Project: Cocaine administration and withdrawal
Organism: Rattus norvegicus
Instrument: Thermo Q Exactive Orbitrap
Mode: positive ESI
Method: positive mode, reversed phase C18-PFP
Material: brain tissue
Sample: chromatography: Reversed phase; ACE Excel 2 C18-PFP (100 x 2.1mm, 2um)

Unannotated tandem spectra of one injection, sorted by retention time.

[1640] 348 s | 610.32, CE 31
<pre>
311.23; 12
339.40; 11
355.02; 18
560.59; 5
575.43; 20
577.39; 4
591.36; 18
592.24; 100
593.21; 54
</pre>

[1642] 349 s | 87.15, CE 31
<pre>
55.07; 100
57.16; 9
69.14; 55
</pre>

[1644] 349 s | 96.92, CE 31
<pre>
55.06; 87
68.16; 11
69.21; 100
79.08; 45
</pre>

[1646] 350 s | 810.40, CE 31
<pre>
288.96; 100
360.84; 35
432.30; 19
433.04; 40
504.22; 20
505.07; 41
576.46; 15
577.17; 13
648.90; 22
720.85; 11
749.61; 17
751.43; 11
777.65; 11
793.14; 87
</pre>

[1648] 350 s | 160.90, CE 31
<pre>
117.14; 7
128.03; 9
129.02; 100
142.07; 5
143.12; 9
</pre>

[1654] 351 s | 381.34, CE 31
<pre>
123.46; 19
201.40; 14
219.14; 13
292.28; 11
326.22; 14
335.96; 24
336.93; 26
339.14; 29
340.39; 18
348.23; 41
349.15; 100
362.65; 21
363.34; 96
364.25; 18
</pre>

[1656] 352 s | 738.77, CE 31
<pre>
369.32; 39
473.30; 47
568.28; 41
597.25; 100
674.37; 31
676.79; 50
677.77; 33
678.73; 33
705.38; 31
706.43; 61
707.45; 36
719.57; 81
720.60; 84
721.72; 44
</pre>

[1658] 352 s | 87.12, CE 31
<pre>
55.15; 100
57.24; 5
69.16; 72
</pre>

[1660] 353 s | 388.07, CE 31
<pre>
296.41; 47
305.30; 22
327.08; 80
341.32; 23
355.13; 60
357.14; 66
359.06; 77
360.20; 43
369.33; 38
370.62; 99
371.33; 100
372.14; 34
373.16; 23
376.81; 36
</pre>

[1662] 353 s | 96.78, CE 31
<pre>
55.01; 100
68.28; 41
69.13; 64
79.18; 95
97.15; 27
</pre>

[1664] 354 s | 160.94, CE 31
<pre>
129.04; 100
143.05; 4
</pre>

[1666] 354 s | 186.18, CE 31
<pre>
110.14; 100
111.15; 12
123.17; 9
139.20; 9
140.26; 7
143.12; 6
151.11; 8
153.02; 36
154.01; 13
155.06; 8
157.22; 7
167.08; 55
168.17; 27
169.01; 43
</pre>

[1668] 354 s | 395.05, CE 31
<pre>
153.02; 100
264.12; 8
264.82; 27
</pre>

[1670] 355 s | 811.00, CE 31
<pre>
417.26; 100
</pre>

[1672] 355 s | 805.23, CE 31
<pre>
374.97; 38
461.68; 29
528.43; 29
601.26; 32
730.97; 31
743.75; 100
744.78; 48
759.39; 58
760.60; 44
768.70; 42
773.53; 44
784.63; 33
785.67; 53
787.41; 54
</pre>

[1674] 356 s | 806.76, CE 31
<pre>
481.42; 72
609.26; 74
685.72; 52
687.26; 60
724.47; 65
738.88; 52
743.02; 100
743.66; 65
748.19; 52
753.21; 71
771.76; 55
776.94; 52
785.85; 74
803.37; 79
</pre>

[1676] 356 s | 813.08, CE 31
<pre>
417.31; 100
418.33; 15
</pre>

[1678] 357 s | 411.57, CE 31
<pre>
271.60; 42
294.95; 52
343.31; 32
351.01; 66
366.60; 31
367.21; 77
378.71; 96
379.85; 47
381.00; 40
382.91; 56
393.43; 100
395.19; 41
396.68; 51
398.89; 82
</pre>

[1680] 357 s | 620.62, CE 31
<pre>
310.30; 7
311.17; 17
353.06; 8
366.17; 21
367.15; 32
367.81; 12
422.10; 50
423.10; 100
424.00; 42
465.04; 15
467.22; 9
577.19; 50
578.25; 15
579.27; 19
</pre>

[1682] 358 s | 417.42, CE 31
<pre>
175.15; 5
305.24; 100
306.22; 16
</pre>

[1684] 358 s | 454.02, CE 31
<pre>
255.00; 20
281.04; 18
295.27; 14
363.84; 41
407.47; 23
408.64; 24
421.07; 34
422.43; 33
423.55; 14
424.38; 22
425.08; 24
435.38; 100
436.32; 38
439.35; 14
</pre>

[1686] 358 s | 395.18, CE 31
<pre>
153.15; 100
264.11; 4
264.84; 16
</pre>

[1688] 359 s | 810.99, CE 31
<pre>
416.45; 15
417.34; 100
</pre>

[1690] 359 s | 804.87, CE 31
<pre>
647.12; 39
656.70; 46
675.39; 43
756.51; 38
757.49; 65
770.94; 37
771.78; 59
772.84; 59
773.55; 53
785.24; 40
785.99; 38
787.11; 100
787.97; 51
790.51; 42
</pre>

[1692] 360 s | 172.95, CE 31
<pre>
141.07; 100
</pre>

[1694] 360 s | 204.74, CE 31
<pre>
158.03; 4
159.01; 5
160.24; 17
160.98; 100
163.02; 7
170.01; 19
172.13; 7
173.07; 17
177.09; 5
179.08; 21
186.36; 10
187.10; 60
188.05; 4
</pre>

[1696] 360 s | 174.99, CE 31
<pre>
143.07; 100
</pre>

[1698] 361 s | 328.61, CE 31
<pre>
296.68; 100
314.62; 10
</pre>

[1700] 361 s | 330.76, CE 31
<pre>
297.78; 29
298.80; 100
315.83; 5
316.71; 7
</pre>

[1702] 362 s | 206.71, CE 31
<pre>
133.16; 6
151.06; 12
161.01; 19
161.97; 22
163.06; 44
174.02; 83
174.95; 100
176.98; 37
179.07; 28
188.26; 5
189.20; 25
192.02; 9
192.84; 9
195.05; 11
</pre>

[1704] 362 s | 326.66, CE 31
<pre>
294.75; 100
312.60; 8
</pre>

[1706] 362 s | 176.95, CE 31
<pre>
144.08; 11
145.03; 100
</pre>

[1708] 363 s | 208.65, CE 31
<pre>
139.18; 22
163.10; 21
164.08; 13
165.06; 23
167.13; 28
175.95; 37
177.05; 97
179.00; 100
181.05; 16
189.09; 15
190.16; 23
191.04; 40
195.02; 30
209.00; 13
</pre>

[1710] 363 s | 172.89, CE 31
<pre>
141.07; 100
</pre>

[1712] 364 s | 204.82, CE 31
<pre>
157.98; 5
160.17; 9
160.95; 100
170.02; 6
171.99; 6
173.10; 5
177.06; 5
178.94; 23
186.16; 10
187.11; 22
</pre>

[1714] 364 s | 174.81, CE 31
<pre>
143.08; 100
</pre>

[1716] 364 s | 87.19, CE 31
<pre>
55.09; 100
57.11; 8
69.14; 54
</pre>

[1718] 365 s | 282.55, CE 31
<pre>
153.23; 18
176.97; 18
223.06; 29
236.24; 18
237.02; 39
239.00; 32
247.27; 14
250.02; 66
251.06; 90
252.94; 23
255.14; 20
264.38; 30
265.10; 100
265.97; 21
</pre>

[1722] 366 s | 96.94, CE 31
<pre>
55.11; 100
67.14; 22
69.13; 25
78.29; 40
96.91; 33
</pre>

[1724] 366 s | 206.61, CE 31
<pre>
161.06; 5
163.03; 6
173.95; 100
175.09; 7
177.13; 6
179.06; 5
188.08; 7
189.09; 10
191.19; 11
191.95; 6
</pre>

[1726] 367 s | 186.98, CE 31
<pre>
111.05; 8
123.18; 12
127.16; 9
140.21; 11
141.02; 10
141.97; 10
142.95; 17
144.01; 14
154.10; 19
155.09; 100
159.02; 8
168.16; 26
169.04; 80
170.04; 14
</pre>

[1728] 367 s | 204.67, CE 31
<pre>
158.03; 4
160.13; 11
160.97; 100
170.01; 14
171.96; 11
173.04; 5
177.07; 6
179.03; 28
186.07; 27
187.11; 53
</pre>

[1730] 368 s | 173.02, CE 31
<pre>
141.08; 100
</pre>

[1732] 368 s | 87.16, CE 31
<pre>
55.14; 100
57.19; 11
69.17; 51
</pre>

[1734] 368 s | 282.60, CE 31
<pre>
152.98; 79
177.08; 18
223.09; 19
236.07; 21
236.93; 39
238.13; 14
239.03; 23
247.13; 18
249.96; 73
251.06; 74
255.11; 14
264.00; 27
265.02; 100
267.99; 15
</pre>

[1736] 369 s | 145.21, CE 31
<pre>
85.11; 100
86.11; 7
100.89; 8
103.17; 5
127.04; 41
</pre>

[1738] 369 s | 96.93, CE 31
<pre>
55.21; 28
67.22; 10
69.16; 100
78.99; 85
</pre>

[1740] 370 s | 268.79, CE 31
<pre>
211.08; 14
222.04; 23
223.03; 54
223.87; 18
224.90; 65
235.51; 20
236.11; 43
237.05; 100
237.86; 14
239.04; 15
241.11; 15
250.15; 35
251.13; 71
253.27; 14
</pre>

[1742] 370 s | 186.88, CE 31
<pre>
111.09; 8
126.10; 8
127.13; 7
129.18; 9
141.03; 14
142.01; 10
143.07; 26
144.09; 8
153.98; 12
155.00; 100
158.98; 14
168.14; 16
169.04; 64
170.13; 24
</pre>

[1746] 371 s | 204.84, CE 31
<pre>
158.08; 4
160.05; 7
160.94; 100
171.92; 7
173.09; 6
179.07; 28
186.11; 20
187.08; 22
</pre>

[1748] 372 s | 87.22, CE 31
<pre>
55.19; 100
56.55; 4
57.25; 7
69.07; 59
</pre>

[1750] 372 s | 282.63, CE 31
<pre>
177.10; 14
223.05; 25
224.92; 15
236.00; 15
236.99; 31
238.10; 19
239.11; 28
250.00; 62
251.10; 93
254.03; 16
254.94; 16
264.19; 31
265.09; 100
266.13; 15
</pre>

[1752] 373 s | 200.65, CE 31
<pre>
129.08; 18
143.12; 34
145.02; 11
154.06; 48
155.11; 11
156.05; 16
156.99; 80
159.12; 10
168.06; 29
169.04; 95
171.00; 14
173.03; 26
182.08; 39
183.06; 100
</pre>

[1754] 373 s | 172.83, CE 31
<pre>
140.95; 100
</pre>

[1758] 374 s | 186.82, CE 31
<pre>
111.13; 5
123.09; 15
126.07; 6
141.06; 7
142.04; 7
143.08; 18
151.15; 11
154.21; 15
155.04; 48
159.05; 11
168.25; 29
169.05; 100
170.11; 11
186.97; 7
</pre>

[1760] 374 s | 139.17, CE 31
<pre>
107.06; 64
121.06; 100
125.06; 12
138.99; 13
</pre>

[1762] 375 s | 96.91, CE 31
<pre>
55.22; 100
64.94; 18
69.32; 15
79.22; 19
80.01; 9
</pre>

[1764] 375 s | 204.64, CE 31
<pre>
158.11; 6
159.07; 5
160.11; 11
161.05; 100
169.03; 6
170.09; 13
171.91; 17
173.01; 16
175.00; 5
176.08; 5
177.08; 9
178.96; 25
186.03; 38
187.12; 48
</pre>

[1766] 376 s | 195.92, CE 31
<pre>
164.00; 100
</pre>

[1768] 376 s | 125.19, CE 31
<pre>
93.06; 11
107.02; 100
125.00; 10
</pre>
